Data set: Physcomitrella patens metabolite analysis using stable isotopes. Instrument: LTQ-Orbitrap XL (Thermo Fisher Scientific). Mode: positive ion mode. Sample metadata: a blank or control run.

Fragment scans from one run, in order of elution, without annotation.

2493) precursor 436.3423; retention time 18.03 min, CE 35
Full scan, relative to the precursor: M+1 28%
mass/charge, rel. int.
149.0849, 1
278.9617, 2
373.3454, 1
390.9513, 100
417.8730, 2

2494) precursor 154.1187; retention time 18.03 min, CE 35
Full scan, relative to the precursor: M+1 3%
mass/charge, rel. int.
68.9365, 21
71.0685, 14
90.9934, 31
98.0840, 13
110.0606, 100
113.1047, 92
113.9511, 21
126.1441, 34
133.9210, 14
135.9647, 42

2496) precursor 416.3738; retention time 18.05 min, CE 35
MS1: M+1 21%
mass/charge, rel. int.
307.0427, 6
327.0854, 7
352.9128, 8
369.4482, 9
370.4091, 17
371.1738, 100
374.7268, 19
398.3432, 7
399.4121, 5
401.9975, 5

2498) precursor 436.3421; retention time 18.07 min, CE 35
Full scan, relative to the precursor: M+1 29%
mass/charge, rel. int.
389.3186, 1
390.9808, 100
392.0361, 9
417.6673, 1
418.9205, 2

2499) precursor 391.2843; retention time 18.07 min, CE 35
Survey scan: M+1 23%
mass/charge, rel. int.
148.9924, 100
167.0916, 22
279.0048, 39
350.0714, 4

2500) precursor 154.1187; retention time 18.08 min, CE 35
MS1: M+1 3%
mass/charge, rel. int.
94.9043, 16
109.9541, 97
112.0142, 18
113.0048, 100
113.9330, 19
126.0372, 32
133.0883, 44
134.0313, 34
136.1789, 28
145.1141, 17

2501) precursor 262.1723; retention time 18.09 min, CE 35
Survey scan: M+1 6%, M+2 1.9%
mass/charge, rel. int.
198.8539, 27
216.0613, 20
217.1304, 58
221.0853, 100
226.1223, 19
232.0533, 58
244.0660, 50
245.1256, 23
247.1587, 29
252.9876, 20

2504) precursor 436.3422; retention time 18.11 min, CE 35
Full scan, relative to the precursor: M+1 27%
mass/charge, rel. int.
390.4313, 23
391.0763, 100
392.1126, 7
394.4500, 2

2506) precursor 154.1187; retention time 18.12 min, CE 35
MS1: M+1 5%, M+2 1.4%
mass/charge, rel. int.
56.9245, 10
69.0139, 11
71.0712, 9
90.9248, 40
109.8589, 90
113.1539, 100
114.0214, 19
134.1670, 20
136.0903, 10
137.0426, 13

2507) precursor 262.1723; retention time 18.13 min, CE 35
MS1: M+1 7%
mass/charge, rel. int.
153.9360, 61
172.1666, 23
198.9987, 44
216.2042, 37
219.2623, 38
221.0421, 100
238.9176, 34
244.1295, 74
245.1240, 37
246.8884, 21

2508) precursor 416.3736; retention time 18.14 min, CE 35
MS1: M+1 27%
mass/charge, rel. int.
258.9811, 5
363.2058, 5
370.9985, 100
374.4103, 4
375.0963, 12
380.1598, 6
388.1906, 6
395.9809, 6
397.7411, 13
399.2358, 4

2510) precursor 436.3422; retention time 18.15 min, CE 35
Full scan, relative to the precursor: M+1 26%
mass/charge, rel. int.
148.9677, 1
390.3661, 14
391.0251, 100
392.0795, 8
394.8402, 1

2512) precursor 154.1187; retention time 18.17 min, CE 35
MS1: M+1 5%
mass/charge, rel. int.
71.0195, 14
90.9474, 14
109.9645, 100
111.1321, 11
112.1096, 20
113.0950, 89
113.9856, 11
126.0426, 20
134.1303, 12
136.0948, 34

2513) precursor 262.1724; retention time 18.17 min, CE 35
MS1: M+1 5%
mass/charge, rel. int.
203.1666, 8
216.0649, 22
220.1807, 14
221.0288, 62
231.8631, 14
238.8291, 17
244.1282, 100
245.0433, 21
245.9831, 21
246.9849, 37

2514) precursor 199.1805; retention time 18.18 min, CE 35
mass/charge, rel. int.
74.0540, 74
100.0409, 22
121.0128, 2
153.1281, 3
155.1514, 2
158.0367, 100
163.1846, 3
171.1471, 2
181.1454, 19
190.1264, 3

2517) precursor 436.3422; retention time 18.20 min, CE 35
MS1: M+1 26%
mass/charge, rel. int.
390.9926, 100
398.0959, 1

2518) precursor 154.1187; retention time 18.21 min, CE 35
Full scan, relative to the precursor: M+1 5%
mass/charge, rel. int.
57.0275, 12
69.0145, 16
84.0244, 9
110.0357, 100
112.1215, 35
113.0755, 74
113.9993, 10
126.0458, 52
134.1027, 10
136.0482, 28

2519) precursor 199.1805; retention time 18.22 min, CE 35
mass/charge, rel. int.
72.0846, 2
74.0247, 77
100.1034, 27
117.0910, 8
126.8964, 3
157.9754, 100
163.1659, 4
171.1856, 4
181.1042, 18
184.0280, 3

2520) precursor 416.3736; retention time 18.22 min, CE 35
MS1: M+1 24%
mass/charge, rel. int.
309.7350, 4
341.0080, 5
370.9659, 100
374.9653, 11
388.1060, 5
393.9315, 3
395.7877, 6
397.7248, 3
399.0302, 4
408.9942, 7

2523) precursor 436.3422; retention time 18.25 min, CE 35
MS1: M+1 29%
mass/charge, rel. int.
278.9928, 2
390.9821, 100
417.8623, 2
426.6918, 2

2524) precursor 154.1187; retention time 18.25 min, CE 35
mass/charge, rel. int.
91.0247, 22
92.1130, 14
93.9286, 8
109.9719, 100
112.1147, 14
113.1029, 85
126.1148, 31
133.1507, 37
136.0990, 52
144.9010, 7

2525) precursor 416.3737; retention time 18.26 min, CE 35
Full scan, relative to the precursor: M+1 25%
mass/charge, rel. int.
353.0246, 4
357.2124, 5
370.9785, 100
374.7475, 11
379.7799, 15
381.0228, 4
391.9176, 7
396.2187, 5
397.8600, 11
398.8159, 5

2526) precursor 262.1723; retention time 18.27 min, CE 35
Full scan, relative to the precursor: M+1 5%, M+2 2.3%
mass/charge, rel. int.
154.0464, 32
199.0360, 40
202.1051, 21
217.2059, 16
218.2111, 28
220.9708, 100
244.0419, 80
245.1719, 50
247.1372, 66
253.0927, 20

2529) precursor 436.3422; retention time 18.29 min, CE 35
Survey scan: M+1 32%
mass/charge, rel. int.
390.9327, 100

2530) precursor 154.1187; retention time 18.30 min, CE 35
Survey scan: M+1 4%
mass/charge, rel. int.
71.0533, 4
94.0936, 7
96.1270, 11
110.0081, 100
112.0478, 9
113.0243, 59
114.0039, 14
125.9678, 25
128.0149, 6
136.0282, 22

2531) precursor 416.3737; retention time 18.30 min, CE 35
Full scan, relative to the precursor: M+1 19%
mass/charge, rel. int.
259.2497, 4
327.2049, 5
351.8719, 7
371.0728, 100
372.8354, 6
387.9291, 5
392.8743, 5
398.2212, 7
399.1780, 5
399.9801, 6

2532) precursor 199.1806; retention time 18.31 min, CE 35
mass/charge, rel. int.
74.0666, 69
100.1282, 25
117.1282, 6
126.8708, 2
143.0577, 2
153.0636, 3
157.9819, 100
163.0350, 5
171.1623, 2
181.1252, 16

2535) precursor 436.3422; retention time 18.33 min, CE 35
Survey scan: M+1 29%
mass/charge, rel. int.
260.2648, 1
390.9810, 100

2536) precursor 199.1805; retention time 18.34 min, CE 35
mass/charge, rel. int.
74.0560, 72
100.0970, 22
111.0542, 1
127.0660, 3
139.0336, 2
158.0262, 100
163.0882, 3
179.0623, 1
181.0605, 21
184.0768, 2

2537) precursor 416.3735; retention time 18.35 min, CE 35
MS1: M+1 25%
mass/charge, rel. int.
153.1272, 4
369.6934, 9
370.8522, 100
371.8545, 4
374.8022, 10
375.9643, 5
379.9331, 10
389.7514, 7
398.2786, 11
399.2539, 4

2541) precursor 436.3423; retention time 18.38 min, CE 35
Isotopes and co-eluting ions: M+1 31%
mass/charge, rel. int.
260.2622, 2
260.8691, 1
278.9063, 2
371.8371, 1
391.2173, 100
394.8759, 4
398.0450, 1
400.2539, 1
400.9847, 1
418.0910, 3

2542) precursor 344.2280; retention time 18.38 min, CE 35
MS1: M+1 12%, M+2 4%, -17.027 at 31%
mass/charge, rel. int.
327.2164, 100

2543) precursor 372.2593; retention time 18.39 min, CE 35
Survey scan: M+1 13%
mass/charge, rel. int.
147.0494, 2
260.1019, 2
309.3117, 2
327.1670, 100
356.1241, 1

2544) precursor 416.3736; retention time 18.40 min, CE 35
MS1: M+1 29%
mass/charge, rel. int.
131.0612, 4
325.0698, 6
357.1283, 4
369.7596, 6
371.0930, 100
374.9290, 7
375.8548, 6
378.0980, 9
380.2515, 5
398.4090, 4

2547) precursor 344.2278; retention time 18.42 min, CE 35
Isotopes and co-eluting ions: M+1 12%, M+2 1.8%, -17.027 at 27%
mass/charge, rel. int.
298.8343, 1
327.1946, 100

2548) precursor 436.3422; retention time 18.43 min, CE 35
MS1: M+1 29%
mass/charge, rel. int.
149.0499, 2
279.1113, 1
390.9868, 100
391.7446, 1
395.1826, 1
428.0955, 1

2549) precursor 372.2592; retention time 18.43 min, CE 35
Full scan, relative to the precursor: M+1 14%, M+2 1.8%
mass/charge, rel. int.
129.0408, 1
221.0403, 1
327.1642, 100

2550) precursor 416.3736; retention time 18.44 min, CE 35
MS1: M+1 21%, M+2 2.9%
mass/charge, rel. int.
288.2838, 10
353.3619, 5
371.0336, 100
375.0589, 12
388.1964, 6
391.9968, 6
398.0398, 20
398.9445, 6
400.6614, 7
406.9660, 11

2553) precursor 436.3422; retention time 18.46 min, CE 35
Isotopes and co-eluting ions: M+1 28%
mass/charge, rel. int.
149.1657, 1
260.7072, 2
279.0277, 1
391.0319, 100
394.8255, 1
427.0369, 1

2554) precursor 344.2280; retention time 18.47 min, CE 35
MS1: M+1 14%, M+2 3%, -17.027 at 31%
mass/charge, rel. int.
302.8487, 1
327.1820, 100

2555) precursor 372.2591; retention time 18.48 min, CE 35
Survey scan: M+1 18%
mass/charge, rel. int.
129.0500, 2
129.9666, 1
133.0549, 1
221.1569, 1
259.0805, 2
260.1606, 2
309.0984, 2
327.1484, 100
330.9331, 2
355.8622, 2

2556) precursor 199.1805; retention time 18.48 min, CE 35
mass/charge, rel. int.
72.0193, 3
74.0589, 63
100.0789, 25
117.1230, 6
121.0946, 2
126.8732, 2
153.0425, 5
158.0009, 100
163.1600, 2
181.1156, 17

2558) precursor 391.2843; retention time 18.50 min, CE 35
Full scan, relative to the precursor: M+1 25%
mass/charge, rel. int.
149.0320, 100
150.1003, 3
167.0788, 20
278.9571, 35
280.0222, 4
328.2546, 1
344.7286, 1
348.9130, 2
349.9329, 2
373.0593, 2

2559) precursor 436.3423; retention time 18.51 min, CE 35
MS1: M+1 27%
mass/charge, rel. int.
260.9071, 3
279.0575, 3
390.9015, 100
391.6918, 1
394.8510, 1
412.6919, 1

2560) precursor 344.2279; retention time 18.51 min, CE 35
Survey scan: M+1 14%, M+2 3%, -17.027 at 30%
mass/charge, rel. int.
272.9745, 1
281.2504, 2
303.2197, 1
327.2139, 100

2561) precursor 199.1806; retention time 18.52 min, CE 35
mass/charge, rel. int.
74.1052, 81
100.0749, 25
117.1144, 10
127.0655, 3
138.9658, 2
153.0460, 3
158.1395, 100
162.9176, 2
181.1237, 20
184.0923, 2

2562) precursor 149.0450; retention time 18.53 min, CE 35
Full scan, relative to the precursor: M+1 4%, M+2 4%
mass/charge, rel. int.
93.0314, 2
103.0487, 2
105.1066, 2
121.0603, 6
131.1167, 3
132.9942, 100

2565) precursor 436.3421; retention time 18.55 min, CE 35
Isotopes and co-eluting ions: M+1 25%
mass/charge, rel. int.
149.0075, 2
390.4629, 21
391.0642, 100
391.7749, 1
394.8630, 1
419.0073, 1

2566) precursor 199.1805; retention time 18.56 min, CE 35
mass/charge, rel. int.
71.9055, 1
100.1228, 24
126.9677, 3
138.9584, 1
153.0465, 4
157.9702, 100
163.1716, 3
175.9791, 1
181.0658, 18
187.2390, 2

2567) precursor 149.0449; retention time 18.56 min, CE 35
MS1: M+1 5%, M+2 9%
mass/charge, rel. int.
93.0810, 2
121.0274, 8
131.0507, 3
133.1266, 100

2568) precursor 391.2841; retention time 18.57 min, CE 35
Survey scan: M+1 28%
mass/charge, rel. int.
149.0961, 100
150.0647, 41
167.0266, 28
261.7289, 10
278.9500, 25
280.0502, 33
347.1095, 30
350.9278, 8
374.2031, 6
375.1483, 6

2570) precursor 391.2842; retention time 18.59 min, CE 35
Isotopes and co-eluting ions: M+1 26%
mass/charge, rel. int.
149.0298, 100
150.1324, 5
166.9493, 21
259.9949, 9
278.9350, 37
279.9818, 2
345.2361, 1
347.1021, 1
349.9241, 2
373.1189, 2

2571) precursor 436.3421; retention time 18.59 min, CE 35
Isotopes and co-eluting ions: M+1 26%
mass/charge, rel. int.
149.0637, 3
260.1981, 2
279.1778, 1
307.1937, 1
355.3371, 3
391.1246, 100
394.9496, 3
418.1355, 3

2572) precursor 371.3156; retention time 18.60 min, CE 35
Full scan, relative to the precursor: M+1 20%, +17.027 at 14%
mass/charge, rel. int.
111.0072, 7
129.0537, 36
147.0470, 38
241.1124, 26
259.0390, 100
326.1728, 6
329.9823, 4
330.7427, 4
353.1508, 12
354.9916, 36

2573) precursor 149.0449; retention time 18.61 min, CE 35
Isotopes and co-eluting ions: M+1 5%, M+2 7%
mass/charge, rel. int.
93.0695, 2
105.1058, 2
107.0301, 2
121.0794, 9
133.0405, 100
139.8771, 2

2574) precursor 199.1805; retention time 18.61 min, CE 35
mass/charge, rel. int.
74.0836, 84
100.1181, 29
117.0881, 8
127.1195, 2
139.1510, 4
153.0574, 4
158.1312, 100
171.1239, 4
181.1113, 20
184.0870, 4

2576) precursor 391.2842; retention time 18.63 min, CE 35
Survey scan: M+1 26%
mass/charge, rel. int.
149.0329, 100
150.1100, 4
167.0001, 21
260.0388, 12
260.7314, 13
278.9361, 43
280.0566, 2
345.3805, 2
349.8557, 2
373.1064, 2

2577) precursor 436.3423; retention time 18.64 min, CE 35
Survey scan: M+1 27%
mass/charge, rel. int.
390.9736, 100
417.8972, 2

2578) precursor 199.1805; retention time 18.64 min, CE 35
mass/charge, rel. int.
74.0612, 61
99.9800, 20
117.1167, 6
127.0165, 2
158.0656, 100
163.0206, 2
171.0370, 3
175.8607, 2
181.0827, 19
184.0193, 3

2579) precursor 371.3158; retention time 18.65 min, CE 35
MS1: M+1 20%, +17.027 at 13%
mass/charge, rel. int.
111.0368, 9
129.0328, 56
147.0180, 60
259.0689, 100
311.3336, 8
329.8975, 12
334.8063, 7
352.9860, 19
353.9955, 6
355.0887, 69

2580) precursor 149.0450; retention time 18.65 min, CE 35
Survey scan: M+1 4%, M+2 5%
mass/charge, rel. int.
103.0576, 2
121.0412, 7
131.0769, 5
132.9868, 100

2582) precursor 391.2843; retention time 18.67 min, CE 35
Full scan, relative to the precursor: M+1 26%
mass/charge, rel. int.
149.0498, 100
150.1225, 4
167.0042, 26
167.9713, 1
259.7110, 4
278.9149, 39
279.9411, 3
347.0652, 2
350.0429, 3
373.0515, 3

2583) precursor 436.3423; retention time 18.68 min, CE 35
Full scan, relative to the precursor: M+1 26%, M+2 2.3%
mass/charge, rel. int.
261.0703, 2
278.8712, 2
336.8673, 1
390.3105, 12
391.1061, 100
394.8357, 2
418.1552, 1
418.7992, 2

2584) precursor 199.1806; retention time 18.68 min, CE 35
mass/charge, rel. int.
100.1135, 21
117.1484, 8
123.0186, 2
126.9301, 3
139.0689, 2
153.0800, 2
158.0115, 100
170.9656, 2
181.0574, 16
183.9762, 2

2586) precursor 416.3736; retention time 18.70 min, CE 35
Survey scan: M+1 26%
mass/charge, rel. int.
282.0544, 3
286.9602, 3
358.2180, 3
370.2889, 30
371.1501, 100
374.6806, 15
381.3123, 6
392.8015, 6
398.4897, 9
400.6764, 3

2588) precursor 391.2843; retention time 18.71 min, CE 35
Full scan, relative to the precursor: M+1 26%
mass/charge, rel. int.
149.1306, 100
150.0868, 3
167.0157, 19
278.9452, 36
280.0894, 2
345.3189, 1
347.1704, 2
349.9072, 3
350.8172, 2
373.0280, 3

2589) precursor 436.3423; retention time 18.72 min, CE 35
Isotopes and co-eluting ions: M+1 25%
mass/charge, rel. int.
149.1613, 1
390.9110, 100

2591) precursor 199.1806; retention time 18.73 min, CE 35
mass/charge, rel. int.
72.0511, 2
100.1038, 20
110.9830, 1
126.9590, 1
153.0677, 3
154.9574, 1
158.0184, 100
171.1627, 2
181.1222, 12
190.7828, 1

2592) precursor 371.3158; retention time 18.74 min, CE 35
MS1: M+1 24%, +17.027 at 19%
mass/charge, rel. int.
110.9039, 11
129.0893, 62
147.1255, 92
240.2976, 16
241.1134, 33
259.2336, 100
329.7236, 9
330.9937, 9
353.0846, 25
355.1499, 47

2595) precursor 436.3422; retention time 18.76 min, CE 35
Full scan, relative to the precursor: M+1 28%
mass/charge, rel. int.
149.0357, 2
260.7216, 2
279.0743, 5
391.1855, 100
392.0166, 1
427.3010, 1

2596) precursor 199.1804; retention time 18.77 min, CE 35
mass/charge, rel. int.
74.0229, 68
100.0726, 24
117.1368, 8
127.0127, 2
139.1058, 4
153.0403, 5
157.9661, 100
163.1997, 3
170.9369, 2
181.0741, 23

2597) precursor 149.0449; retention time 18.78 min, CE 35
mass/charge, rel. int.
107.0903, 2
121.1592, 5
131.0673, 4
133.0097, 100
139.8978, 1

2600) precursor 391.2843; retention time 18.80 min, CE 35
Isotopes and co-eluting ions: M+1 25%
mass/charge, rel. int.
149.0267, 100
150.1324, 4
166.9700, 24
167.9582, 2
278.9089, 35
280.0397, 4
347.1302, 3
349.9160, 2
350.9165, 2
373.1861, 1

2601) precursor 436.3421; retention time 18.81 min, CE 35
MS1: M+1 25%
mass/charge, rel. int.
149.0985, 2
279.1466, 2
391.0679, 100
417.8500, 1

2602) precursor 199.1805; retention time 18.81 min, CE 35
mass/charge, rel. int.
72.0014, 1
100.0145, 20
127.0513, 3
139.1579, 2
153.0414, 3
155.1570, 1
157.9855, 100
163.1391, 3
181.1325, 14
189.9017, 2

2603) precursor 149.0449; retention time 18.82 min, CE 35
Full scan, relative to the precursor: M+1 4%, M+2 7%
mass/charge, rel. int.
107.1090, 3
121.1109, 6
131.1499, 5
133.0751, 100

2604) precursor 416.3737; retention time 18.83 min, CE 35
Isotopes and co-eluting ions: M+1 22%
mass/charge, rel. int.
317.2664, 5
328.0380, 6
353.4388, 6
357.1522, 9
370.1681, 39
371.0730, 100
374.7907, 31
381.0184, 12
397.9607, 35
408.2227, 6

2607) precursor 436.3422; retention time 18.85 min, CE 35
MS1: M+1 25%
mass/charge, rel. int.
149.1089, 2
390.9500, 100
391.7020, 2

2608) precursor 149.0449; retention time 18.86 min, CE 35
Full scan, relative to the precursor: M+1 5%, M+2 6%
mass/charge, rel. int.
93.1129, 3
103.0525, 1
121.0833, 7
131.1306, 2
133.0809, 100

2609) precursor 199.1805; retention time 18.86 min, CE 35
mass/charge, rel. int.
72.0706, 3
74.0267, 70
100.0980, 29
126.9930, 2
153.1817, 3
158.0244, 100
163.1140, 3
171.0913, 3
181.1842, 16
184.0414, 2

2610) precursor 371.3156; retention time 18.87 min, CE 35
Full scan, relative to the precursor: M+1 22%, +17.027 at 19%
mass/charge, rel. int.
129.0479, 52
147.0547, 60
240.9137, 26
259.0641, 100
325.0847, 4
326.0964, 4
329.9053, 11
352.8717, 4
353.6961, 4
355.2071, 30

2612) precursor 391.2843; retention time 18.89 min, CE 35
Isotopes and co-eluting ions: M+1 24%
mass/charge, rel. int.
149.0951, 100
150.1528, 2
166.9206, 22
259.7864, 7
278.9040, 37
280.0837, 4
347.1688, 2
349.1519, 2
350.0003, 2
374.0999, 3

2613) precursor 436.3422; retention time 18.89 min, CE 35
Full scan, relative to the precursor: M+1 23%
mass/charge, rel. int.
390.9633, 100
418.0244, 1

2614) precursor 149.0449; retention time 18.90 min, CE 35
mass/charge, rel. int.
121.1279, 6
131.1204, 4
133.0129, 100

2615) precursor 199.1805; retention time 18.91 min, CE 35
mass/charge, rel. int.
72.1007, 1
74.0198, 63
100.0599, 24
126.9778, 3
141.1167, 2
153.1007, 4
157.0151, 3
158.0658, 100
181.0603, 16
183.9325, 3

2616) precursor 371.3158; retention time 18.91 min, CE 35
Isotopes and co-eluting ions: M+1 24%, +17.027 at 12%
mass/charge, rel. int.
129.0069, 55
147.0425, 68
240.2983, 13
240.9001, 31
259.2354, 100
329.6526, 8
334.9433, 13
352.9803, 14
353.9240, 8
355.1241, 35

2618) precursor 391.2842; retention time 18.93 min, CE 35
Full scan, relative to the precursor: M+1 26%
mass/charge, rel. int.
149.0603, 100
150.0793, 4
166.9829, 23
278.9335, 38
279.8829, 2
329.1488, 1
349.7515, 3
372.1541, 2
373.0152, 4
374.2630, 2

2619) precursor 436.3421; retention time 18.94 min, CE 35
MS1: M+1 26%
mass/charge, rel. int.
149.1020, 1
167.0857, 1
260.2048, 1
279.1009, 2
390.3829, 13
391.0304, 100

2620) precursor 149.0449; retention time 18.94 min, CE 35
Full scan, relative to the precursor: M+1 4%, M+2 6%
mass/charge, rel. int.
93.1237, 3
121.0991, 7
131.1010, 3
133.0086, 100

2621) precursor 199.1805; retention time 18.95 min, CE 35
mass/charge, rel. int.
72.0563, 3
74.0381, 71
100.0760, 27
117.1023, 5
153.0134, 3
158.0395, 100
163.0845, 3
171.0794, 3
181.0172, 16
184.1116, 3

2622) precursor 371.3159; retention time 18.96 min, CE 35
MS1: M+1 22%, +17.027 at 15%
mass/charge, rel. int.
111.1505, 13
129.0177, 44
132.9320, 4
146.9698, 51
240.8081, 35
258.9848, 100
326.0972, 9
335.0213, 7
353.0558, 11
355.0698, 42

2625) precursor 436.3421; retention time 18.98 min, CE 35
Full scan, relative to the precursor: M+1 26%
mass/charge, rel. int.
149.0410, 2
279.0571, 1
390.9638, 100
394.7820, 1
417.6976, 1
418.8654, 1

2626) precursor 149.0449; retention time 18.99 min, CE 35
mass/charge, rel. int.
103.0514, 1
106.9553, 3
121.1323, 8
127.8434, 2
131.0758, 4
132.9949, 100

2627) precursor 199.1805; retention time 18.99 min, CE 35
mass/charge, rel. int.
72.0526, 3
74.0772, 66
100.0921, 18
117.0185, 5
127.0482, 2
139.0466, 2
153.1954, 3
158.0153, 100
163.1467, 3
181.0322, 18

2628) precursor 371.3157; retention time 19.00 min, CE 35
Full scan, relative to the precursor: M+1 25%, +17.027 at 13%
mass/charge, rel. int.
111.0721, 16
129.0186, 43
146.9677, 59
241.0147, 25
259.1077, 100
325.3658, 5
326.2917, 5
329.8788, 5
353.2013, 21
355.1565, 29

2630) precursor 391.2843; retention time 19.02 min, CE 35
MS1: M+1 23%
mass/charge, rel. int.
149.0356, 100
150.0713, 3
166.9675, 18
259.0235, 2
260.1688, 15
260.8064, 5
278.9173, 43
280.1767, 3
350.9111, 2
372.9366, 4

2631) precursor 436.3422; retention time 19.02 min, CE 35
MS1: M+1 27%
mass/charge, rel. int.
149.0344, 1
278.8585, 1
390.9735, 100
394.8843, 2
415.9674, 1
417.8998, 2

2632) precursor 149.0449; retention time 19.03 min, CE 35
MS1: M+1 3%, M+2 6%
mass/charge, rel. int.
103.0444, 1
121.1130, 6
130.9815, 2
133.0325, 100

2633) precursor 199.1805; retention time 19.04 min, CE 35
mass/charge, rel. int.
72.0062, 3
74.0380, 87
99.9972, 23
123.1105, 1
127.0231, 2
158.0763, 100
163.1105, 4
184.0987, 3
189.9716, 2

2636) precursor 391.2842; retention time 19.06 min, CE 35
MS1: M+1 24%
mass/charge, rel. int.
149.0149, 100
150.1111, 4
167.0648, 26
278.3130, 3
278.9718, 32
279.9781, 3
347.2561, 2
348.8653, 2
350.0267, 4
373.1998, 3
